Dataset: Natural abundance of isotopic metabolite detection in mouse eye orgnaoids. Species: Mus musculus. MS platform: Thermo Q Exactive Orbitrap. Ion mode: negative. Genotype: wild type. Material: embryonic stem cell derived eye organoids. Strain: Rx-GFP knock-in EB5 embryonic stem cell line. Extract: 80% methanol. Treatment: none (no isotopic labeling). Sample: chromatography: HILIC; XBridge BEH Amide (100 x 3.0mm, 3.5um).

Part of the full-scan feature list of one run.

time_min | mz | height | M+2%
14.15 | 837.987 | 7.6e4 | -
14.15 | 141.058 | 7.4e4 | -
14.18 | 281.972 | 7.1e4 | -
14.18 | 123.056 | 5.0e4 | -
14.21 | 140.971 | 8.9e5 | -
14.21 | 74.025 | 4.7e5 | -
14.21 | 140.927 | 1.2e5 | -
14.23 | 844.972 | 3.5e5 | -
14.23 | 762.967 | 3.2e5 | -
14.23 | 803.967 | 1.4e5 | -
14.23 | 604.015 | 1.3e5 | -
14.23 | 863.013 | 1.1e5 | -
14.23 | 283.264 | 1.0e5 | -
14.23 | 456.017 | 9.3e4 | -
14.23 | 885.970 | 9.1e4 | -
14.23 | 504.970 | 9.1e4 | -
14.23 | 247.120 | 5.0e4 | -
14.26 | 709.983 | 5.8e5 | -
14.26 | 428.022 | 3.2e5 | -
14.26 | 821.509 | 3.1e5 | -
14.26 | 553.011 | 2.3e5 | -
14.26 | 741.009 | 2.0e5 | -
14.26 | 861.002 | 1.4e5 | -
14.26 | 645.520 | 1.1e5 | -
14.26 | 690.997 | 8.1e4 | -
14.26 | 142.065 | 7.8e4 | -
14.26 | 126.056 | 6.1e4 | -
14.26 | 275.012 | 6.0e4 | -
14.29 | 780.007 | 7.6e5 | -
14.29 | 668.979 | 4.9e5 | -
14.29 | 553.989 | 2.7e5 | -
14.29 | 142.996 | 2.5e5 | -
14.29 | 79.452 | 1.3e5 | -
14.29 | 751.989 | 1.1e5 | -
14.31 | 140.997 | 3.8e5 | -
14.31 | 141.035 | 3.7e5 | -
14.31 | 586.975 | 3.1e5 | -
14.31 | 305.041 | 2.9e5 | -
14.31 | 635.994 | 2.6e5 | -
14.31 | 82.003 | 2.1e5 | -
14.31 | 116.063 | 1.4e5 | -
14.31 | 891.533 | 1.0e5 | -
14.31 | 130.243 | 9.3e4 | -
14.31 | 568.986 | 7.7e4 | -
14.31 | 73.003 | 7.5e4 | -
14.31 | 541.978 | 6.8e4 | -
14.31 | 82.114 | 5.7e4 | -
14.31 | 129.017 | 5.4e4 | -
14.31 | 88.564 | 5.3e4 | -
14.34 | 140.839 | 7.1e5 | -
14.34 | 727.023 | 6.4e5 | -
14.34 | 635.043 | 6.0e5 | -
14.34 | 696.993 | 3.3e5 | -
14.34 | 594.991 | 3.0e5 | -
14.34 | 510.025 | 2.7e5 | -
14.34 | 751.489 | 2.6e5 | -
14.34 | 756.046 | 1.9e5 | -
14.34 | 390.034 | 1.4e5 | -
14.34 | 881.978 | 1.3e5 | -
14.34 | 140.666 | 1.2e5 | -
14.34 | 305.584 | 1.2e5 | -
14.34 | 338.044 | 1.1e5 | -
14.34 | 223.371 | 1.1e5 | -
14.34 | 677.470 | 9.3e4 | -
14.34 | 387.828 | 8.4e4 | -
14.34 | 63.891 | 7.6e4 | -
14.34 | 61.339 | 7.3e4 | -
14.34 | 304.460 | 6.5e4 | -
14.34 | 684.985 | 6.4e4 | -
14.34 | 368.976 | 6.1e4 | -
14.34 | 222.668 | 5.5e4 | -
14.34 | 85.030 | 4.9e4 | -
14.37 | 832.988 | 3.8e5 | -
14.37 | 70.340 | 2.8e5 | -
14.37 | 873.992 | 2.0e5 | -
14.37 | 669.480 | 1.9e5 | -
14.37 | 628.480 | 1.7e5 | -
14.37 | 130.051 | 1.7e5 | -
14.37 | 89.048 | 1.6e5 | -
14.37 | 308.031 | 1.1e5 | -
14.37 | 673.029 | 1.1e5 | -
14.37 | 770.952 | 7.3e4 | -
14.37 | 123.048 | 6.9e4 | -
14.37 | 636.468 | 5.3e4 | -
14.39 | 891.031 | 2.2e5 | -
14.39 | 792.489 | 1.6e5 | -
14.39 | 617.000 | 1.5e5 | -
14.39 | 222.928 | 8.5e4 | -
14.42 | 879.051 | 7.5e5 | -
14.42 | 780.509 | 3.1e5 | -
14.42 | 778.998 | 2.7e5 | -
14.42 | 387.000 | 2.6e5 | -
14.42 | 710.484 | 2.3e5 | -
14.42 | 141.003 | 2.2e5 | -
14.42 | 364.979 | 9.0e4 | -
14.42 | 540.102 | 7.9e4 | -
14.42 | 764.033 | 6.3e4 | -
14.45 | 658.002 | 5.5e5 | -
14.45 | 768.528 | 3.5e5 | -
14.45 | 727.525 | 3.1e5 | -
